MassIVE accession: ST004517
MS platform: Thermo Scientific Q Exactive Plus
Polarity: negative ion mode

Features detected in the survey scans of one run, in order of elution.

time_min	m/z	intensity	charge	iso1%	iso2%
7.06	106.0425	1.1e5	-	-	-
7.06	162.0564	2.4e5	-	-	-
7.07	299.1142	1.6e5	-	-	-
7.07	261.1349	1.3e5	-	-	-
7.08	431.0442	2.0e5	1	25	23
7.08	225.1137	1.9e5	1	11	-
7.08	187.0380	1.7e5	-	-	-
7.08	551.1020	1.6e5	1	29	32
7.08	209.0824	1.5e5	-	-	-
7.08	619.2828	1.4e5	1	23	-
7.08	476.0422	1.3e5	1	23	-
7.08	449.2038	1.3e5	1	29	-
7.09	89.0246	1.1e6	-	-	-
7.09	233.0437	9.9e5	1	12	-
7.09	116.9289	4.0e5	-	-	-
7.09	311.1507	3.5e5	1	15	-
7.09	310.9867	2.3e5	1	13	22
7.09	264.0884	2.1e5	1	14	-
7.09	106.0425	1.7e5	-	-	-
7.09	355.9844	1.5e5	-	-	-
7.09	183.0668	1.4e5	-	-	-
7.09	84.0092	1.2e5	-	-	-
7.09	446.1136	1.0e5	-	-	-
7.09	514.3256	9.4e4	1	25	-
7.09	250.0726	9.1e4	-	-	-
7.10	318.9944	1.3e5	-	-	-
7.10	439.0520	1.0e5	1	21	-
7.10	146.9663	6.4e5	-	-	-
7.10	197.0936	1.7e5	-	-	-
7.11	392.1837	9.9e4	1	28	-
7.12	622.2939	2.7e5	1	25	-
7.12	283.1558	1.3e5	1	14	-
7.12	411.1882	1.3e5	1	29	-
7.12	695.3723	8.8e4	1	36	-
7.14	206.0829	4.0e5	1	11	-
7.19	393.0662	1.6e5	1	21	-
7.21	244.0656	7.2e5	1	10	4
7.22	635.3510	6.5e5	1	30	8
7.22	431.2231	3.5e5	1	21	-
7.22	652.3412	2.9e5	1	32	8
7.23	649.3302	7.0e5	1	31	8
7.23	253.0725	5.6e5	1	13	-
7.23	666.3206	1.5e5	-	-	-
7.25	573.2778	4.5e5	1	26	5
7.25	468.2474	2.9e5	1	25	-
7.25	218.0863	2.5e5	1	10	4
7.27	89.0248	7.9e5	-	-	-
7.27	186.1141	2.4e5	1	9	-
7.28	392.1838	2.5e5	1	18	-
7.28	309.1353	1.2e5	1	14	-
7.29	193.0512	7.3e5	1	10	-
7.30	289.0838	1.6e5	1	17	-
7.30	198.1142	1.2e5	1	11	-
7.31	427.2346	1.7e5	1	23	-
7.31	663.3097	1.1e5	1	29	9
7.31	627.3009	1.0e5	1	34	-
7.31	223.0619	1.8e5	1	10	-
7.31	333.0989	1.8e5	1	19	-
7.31	203.1296	1.8e5	1	11	-
7.32	246.0757	3.3e5	2	24	-
7.32	305.1515	3.0e5	1	16	-
7.32	171.0668	1.7e5	1	8	-
7.36	248.0935	7.8e5	1	13	-
7.36	217.1087	7.6e5	1	10	-
7.36	300.1249	1.6e5	1	22	-
7.36	405.1777	1.5e5	1	16	-
7.38	425.0923	1.2e5	1	20	-
7.39	309.1352	1.1e5	1	15	-
7.40	316.1674	9.5e4	1	20	-
7.42	236.0935	2.6e5	1	14	-
7.43	696.3672	2.9e5	1	31	9
7.44	224.0934	1.4e5	1	12	-
7.45	693.3564	7.2e5	1	32	8
7.45	303.0518	1.4e5	1	16	-
7.46	165.0197	9.0e4	-	-	-
7.48	617.3038	4.2e5	1	28	8
7.48	262.0706	2.2e5	2	24	-
7.48	272.0548	2.8e5	1	12	-
7.48	289.0450	1.5e5	1	13	-
7.48	409.1415	1.1e5	1	41	-
7.49	116.9288	3.1e5	-	-	-
7.50	199.0440	1.7e5	1	11	-
7.50	347.1509	8.9e4	1	20	-
7.53	439.0715	1.2e5	1	19	-
7.53	707.3359	1.0e5	1	34	10
7.54	245.0938	4.0e5	1	15	-
7.54	333.0084	2.6e5	1	16	-
7.54	263.1507	1.4e5	1	13	-
7.55	267.0517	5.3e5	1	12	-
7.55	317.1150	2.2e5	1	19	-
7.55	209.0461	2.0e5	1	10	-
7.55	710.3467	1.5e5	1	31	9
7.56	305.1514	5.0e5	1	15	-
7.56	201.1138	1.2e5	1	10	-
7.58	392.1836	4.7e5	1	21	3
7.58	513.2843	1.3e5	1	40	-
7.59	286.1667	9.2e4	1	12	-
7.60	361.1303	2.0e5	1	17	-
7.62	740.3935	2.9e5	1	31	10
7.62	283.1558	1.3e5	1	17	-
7.62	256.0657	9.7e4	1	15	-
7.63	415.2030	4.0e5	1	19	4
7.63	478.1987	1.3e5	1	19	-
7.64	661.3302	3.3e5	1	32	8
7.64	737.3828	6.5e5	1	36	9
7.64	186.1141	1.4e5	1	10	-
7.65	392.2202	9.2e4	1	19	-
7.66	447.2071	2.7e5	1	26	-
7.68	327.1029	3.5e5	1	14	-
7.69	427.2346	4.0e5	1	25	-
7.69	444.2248	9.7e4	1	25	-
7.70	439.0713	8.8e4	1	21	-
7.71	297.0986	6.0e5	1	16	2
7.71	455.1694	9.8e4	-	-	-
7.72	146.9663	5.0e5	-	-	-
7.73	592.2049	1.8e5	1	28	6
7.74	513.2844	1.4e5	1	29	-
7.74	754.3949	1.2e5	1	36	-
7.74	751.3842	1.0e5	1	33	14
7.74	335.1621	6.5e5	1	18	2
7.74	259.1458	1.0e5	-	-	-
7.74	303.1357	9.9e4	1	18	-
7.75	245.1401	9.1e4	1	12	-
7.78	387.0764	1.1e5	1	16	-
7.79	784.4427	3.0e5	1	35	11
7.79	447.0941	2.6e5	1	22	-
7.79	85.2724	8.9e4	-	-	-
7.80	116.9287	2.8e5	-	-	-
7.81	319.1306	3.6e5	1	17	-
7.81	455.1693	1.1e5	1	20	-
7.82	781.4314	5.6e5	1	39	11
7.83	112.9859	9.0e5	-	-	-
7.83	144.0458	6.2e5	-	-	-
7.83	310.1303	1.5e5	-	-	-
7.84	89.0247	7.3e5	-	-	-
7.86	343.1405	2.6e5	1	16	-
7.87	705.3562	2.8e5	1	35	-
7.87	503.2806	9.2e4	1	30	-
7.87	239.1294	8.9e4	1	14	-
7.89	445.1910	1.6e5	1	38	-
7.91	209.0461	5.9e5	1	8	-
7.91	289.1664	3.9e5	1	13	-
7.91	381.1022	2.6e5	1	19	-
7.91	429.1774	3.3e5	1	22	-
7.91	455.1390	1.8e5	1	26	-
7.91	795.4111	1.0e5	1	37	-
7.91	798.4223	9.2e4	1	39	14
7.93	447.2067	6.5e5	1	25	3
7.93	231.1243	1.5e5	1	13	-
7.94	145.0491	4.0e5	1	4	-
7.94	567.3158	1.4e5	1	30	-
7.94	519.3338	1.0e5	1	27	-
7.94	317.1149	9.1e4	1	20	-
7.94	592.2445	8.8e4	1	29	-
7.95	592.2047	2.4e5	1	31	-
7.95	305.1513	2.3e5	1	17	-
7.96	197.1187	1.0e6	1	11	-
7.96	304.1043	3.0e5	1	14	-
7.96	828.4698	2.8e5	1	37	10
7.96	263.0906	2.7e5	1	12	-
7.96	417.0472	1.8e5	1	15	15
7.96	279.0912	1.3e5	1	15	-
7.96	90.1642	1.1e5	-	-	-
7.96	326.0863	1.1e5	1	15	-
7.96	326.1250	9.3e4	1	19	-
7.96	112.9858	9.9e5	-	-	-
7.96	116.9287	3.0e5	-	-	-
7.96	311.0779	1.5e5	1	17	-
7.96	483.2242	9.9e4	-	-	-
7.97	310.1301	1.9e5	1	16	-
7.97	350.1462	1.3e5	1	15	-
7.99	825.4589	5.6e5	1	41	13
8.01	315.1245	9.5e5	1	20	2
8.02	345.1350	1.4e5	1	21	-
8.03	146.9662	5.3e5	-	-	-
8.03	167.0717	5.9e5	-	-	-
8.03	238.0727	2.4e5	1	17	-
8.04	237.0626	6.9e5	1	5	7
8.04	749.4042	2.6e5	1	35	11
8.04	300.0583	1.1e5	-	-	-
8.05	229.1450	2.2e5	1	11	-
8.05	415.1364	1.1e5	1	21	-
8.06	167.0717	9.9e5	1	10	-
8.06	341.1248	6.3e5	1	15	2
8.06	401.0885	1.8e5	1	19	-
8.07	387.1305	1.3e5	1	24	-
8.08	265.1199	2.8e5	1	13	-
8.08	412.0828	1.2e5	1	16	-
8.08	842.4743	9.1e4	1	35	-
8.09	349.0871	1.8e5	1	15	-
8.09	455.1979	1.8e5	1	21	-
8.10	257.1666	6.9e5	1	17	-
8.10	438.2076	4.4e5	1	22	4
8.10	392.2021	4.0e5	1	18	4
8.10	301.1564	2.2e5	1	18	-
8.10	401.1096	9.7e4	1	17	-
8.11	95.0562	8.8e4	-	-	-
8.11	872.5229	2.2e5	1	38	15
8.13	445.1910	4.9e5	1	25	-
8.13	157.0873	1.4e5	1	8	-
8.13	359.1259	1.1e5	1	22	-
8.14	146.9662	5.2e5	-	-	-
8.14	417.0474	1.1e5	1	12	13
8.15	869.5117	5.3e5	1	39	11
8.16	319.1306	3.6e5	1	16	-
8.16	269.0462	1.3e5	1	16	-
8.16	275.1408	9.5e4	1	17	-
8.17	243.1243	9.2e5	1	11	-
8.17	519.3337	9.0e4	1	35	-
8.18	89.0246	7.2e5	-	-	-
8.18	457.2100	2.3e5	1	25	-
8.18	592.2458	1.0e5	1	34	-
8.20	447.1779	1.1e5	1	26	-
8.20	422.1100	9.0e4	-	-	-
8.21	257.1665	7.1e5	1	17	-
8.21	359.1144	6.1e5	1	22	2
8.21	392.2020	4.3e5	1	22	4
8.21	438.2075	4.0e5	1	21	3
8.21	301.1564	2.4e5	1	22	-
8.21	793.4319	2.2e5	1	38	-
8.21	455.1977	1.7e5	1	20	-
8.21	284.1298	1.2e5	1	23	-
8.23	209.0799	1.0e5	-	-	-
8.25	220.0983	1.6e5	1	13	-
8.26	916.5514	2.2e5	1	44	12
8.26	99.9481	8.9e4	-	-	-
8.26	112.9857	9.9e5	-	-	-
8.26	303.1355	3.5e5	1	18	3
8.26	259.1456	1.2e5	1	14	-
8.28	335.1618	6.2e5	1	18	3
8.28	243.1241	5.8e5	-	-	-
8.28	361.1299	4.3e5	1	20	3
8.28	461.1857	5.7e5	1	25	3
8.28	393.1020	9.2e4	1	21	-
8.30	913.5404	4.4e5	1	41	14
8.30	529.3391	1.6e5	1	33	-
8.31	146.9662	6.1e5	-	-	-
8.31	273.1713	1.9e5	1	14	-
8.31	431.2115	1.6e5	1	26	-
8.31	239.1294	1.1e5	1	14	-
8.32	503.2805	1.2e5	1	29	-
8.32	592.2456	9.5e4	1	29	-
8.33	355.1041	5.9e5	1	18	-
8.33	203.1293	2.1e5	1	12	-
8.33	473.2776	1.3e5	1	29	-
8.34	245.1399	2.7e5	1	13	-
8.34	837.4835	1.9e5	1	42	13
8.36	385.1511	5.9e5	1	19	3
8.36	269.0461	2.4e5	1	16	-
8.37	238.0780	1.9e5	2	22	-
8.38	146.9662	5.6e5	-	-	-
8.39	431.1564	2.6e5	1	23	-
8.39	960.5619	1.8e5	1	41	15
8.39	195.8112	9.4e4	-	-	-
8.42	445.1907	1.0e6	1	24	2
8.42	197.0823	2.0e5	1	11	-
8.42	285.1713	2.5e5	1	18	-
8.42	453.1231	1.9e5	1	22	-
8.42	343.2132	1.3e5	1	22	-
8.42	498.2539	9.0e4	1	27	-
8.43	957.5510	3.6e5	1	50	-
8.44	417.1595	1.0e6	1	21	3
8.44	545.2590	1.1e5	1	24	-
8.45	329.1435	9.0e4	1	17	-
8.46	137.0246	2.3e5	1	8	-
8.46	501.2650	1.2e5	1	26	-
8.46	445.1361	1.2e5	1	21	-
8.46	431.2116	9.3e4	-	-	-
8.46	146.9662	6.0e5	-	-	-
8.49	881.5126	1.8e5	1	46	14
8.49	301.0360	1.0e5	1	17	-
8.50	146.9662	5.9e5	-	-	-
8.50	273.1714	1.5e5	1	16	-
8.50	381.1925	8.9e4	1	20	-
8.52	911.5611	9.4e5	1	48	15
8.52	1004.5903	1.5e5	1	44	15
8.52	521.2084	1.0e5	1	28	-
8.53	241.8995	1.1e5	-	-	-
8.54	112.9858	1.0e6	-	-	-
8.54	349.0030	4.3e5	1	17	4
8.55	461.1857	1.0e5	1	30	-
8.57	1001.5787	3.3e5	1	46	17
8.57	445.1908	2.8e5	1	23	-
8.59	146.9662	5.9e5	-	-	-
8.61	429.1770	6.1e5	1	21	4
8.61	399.1301	5.5e5	1	19	4
8.61	466.2352	3.0e5	1	29	5
8.62	925.5411	1.6e5	1	42	15
8.62	377.0817	9.3e4	1	16	-
8.64	443.1754	2.2e5	1	23	-
8.64	197.8083	1.2e5	-	-	-
8.64	195.8112	9.4e4	-	-	-
8.65	955.5714	8.5e5	1	45	15
8.65	475.1827	4.9e5	1	23	5
8.65	719.1839	1.7e5	1	41	-
8.65	1048.6179	1.3e5	1	48	17
8.65	466.2927	9.2e4	1	24	-
8.67	267.1607	2.9e5	1	17	-
8.67	255.1145	1.2e5	1	18	-
8.67	729.3285	1.1e5	1	38	-
8.68	273.1713	1.7e5	1	15	-
8.68	197.0823	1.3e5	-	-	-
8.69	1045.6067	2.8e5	1	50	19
8.69	200.1296	1.7e5	1	11	-
8.70	413.2008	6.7e5	1	24	4
8.71	489.1620	1.2e5	1	25	-
8.71	367.0134	9.8e4	1	16	-
8.71	397.2237	8.8e4	1	27	-
8.72	241.1086	4.1e5	1	12	-
8.72	315.1357	1.1e5	-	-	-
8.72	288.1280	1.1e5	1	17	-
8.73	199.0979	5.0e5	-	-	-
8.75	466.2351	6.9e5	1	28	5
8.75	380.1468	3.9e5	1	19	-
8.75	385.1388	9.1e4	1	21	-
8.76	89.0245	8.4e5	-	-	-
8.76	969.5513	1.5e5	1	53	19
8.76	1092.6247	1.0e5	1	52	19
8.77	999.5992	6.6e5	1	51	16
8.77	353.0341	1.8e5	1	15	-
8.77	429.1955	1.2e5	1	25	-
8.78	319.1667	5.6e5	1	20	2
8.78	257.1664	3.5e5	1	16	-
8.78	365.1722	3.4e5	1	18	-
8.78	466.2925	1.4e5	1	26	-
8.78	301.1562	1.3e5	1	17	-
8.79	341.1181	3.5e5	1	16	4
8.79	245.1398	9.5e4	1	15	-
8.80	459.1701	7.8e5	1	22	3
8.80	229.0815	2.2e5	2	25	-
8.80	495.1450	9.1e4	1	23	-
8.80	445.1908	1.5e5	1	24	-
8.81	1089.6137	2.3e5	1	55	19
8.83	473.2034	4.9e5	1	22	5
8.84	257.1300	7.5e5	1	15	-
8.84	443.1566	5.0e5	1	20	4
8.84	331.1305	9.6e4	1	16	-
8.86	381.0288	5.1e5	1	18	4
8.87	519.2088	6.8e5	1	26	5
8.87	199.0979	6.4e5	1	11	-
8.87	443.1750	3.4e5	1	24	-
8.87	214.8805	2.4e5	-	-	-
8.87	389.1247	1.0e5	1	20	-
8.88	1043.6271	5.4e5	1	52	17
8.88	364.9976	4.1e5	1	17	4
8.88	1013.5792	1.3e5	1	48	17
8.88	319.1306	1.0e5	1	19	-
8.90	200.1295	3.2e5	1	11	-
8.90	315.1357	1.4e5	-	-	-
8.91	395.0082	1.2e5	1	20	-
8.93	243.1240	6.3e5	1	12	-
8.93	459.1699	2.0e5	-	-	-
8.93	489.2169	1.5e5	1	27	-
8.93	533.1882	1.4e5	1	25	-
8.93	457.2096	1.4e5	1	28	-
8.93	447.1777	1.0e5	-	-	-
8.94	319.1666	6.9e5	1	19	-
8.94	257.1664	3.8e5	1	16	-
8.94	365.1721	3.1e5	1	19	5
8.94	245.1397	3.1e5	1	12	-
8.94	301.1561	1.5e5	1	18	-
8.94	329.1399	1.2e5	1	19	-
8.94	382.1624	1.0e5	1	20	-
8.96	321.1922	1.1e5	1	15	-
8.96	465.9702	9.6e4	1	16	-
8.96	1133.6408	2.4e5	1	60	23
8.96	883.5277	1.1e5	1	41	-
8.96	258.1332	9.6e4	-	-	-
8.97	1163.6887	9.6e5	1	55	20
8.98	229.1085	1.8e5	1	14	-
8.99	1087.6349	4.5e5	1	52	19
8.99	416.1986	1.8e5	1	29	-
9.00	1057.6071	1.2e5	1	53	18
9.00	411.2394	9.2e4	1	28	-
9.00	333.1462	2.3e5	1	19	-
9.00	429.1958	1.2e5	1	25	-
9.02	517.2297	4.0e5	1	28	6
9.02	252.0705	1.7e5	1	13	-
9.02	389.1248	1.0e5	1	25	-
9.03	1177.6680	1.6e5	1	55	25
9.04	380.1468	4.2e5	1	19	-
9.04	501.2170	1.8e5	1	27	-
9.04	385.1387	9.4e4	1	20	-
9.05	487.1826	4.3e5	1	24	5
9.05	112.9857	1.1e6	-	-	-
9.05	279.1241	9.9e4	1	16	-
9.06	447.2062	2.3e5	1	21	-
9.07	563.2349	8.3e5	1	28	6
9.07	146.9661	5.9e5	-	-	-
9.08	189.8584	1.8e5	-	-	-
9.08	542.3243	1.0e5	1	29	-
9.10	1131.6618	3.8e5	1	59	23
9.10	187.8614	2.8e5	-	-	-
9.10	927.5564	1.3e5	1	43	12
9.10	1101.6143	9.6e4	1	55	20
9.12	577.2146	1.2e5	1	26	-
9.14	487.2380	1.5e5	1	27	-
9.16	146.9662	6.2e5	-	-	-
9.16	631.2780	1.1e5	1	36	-
9.16	429.1957	2.8e5	1	22	-
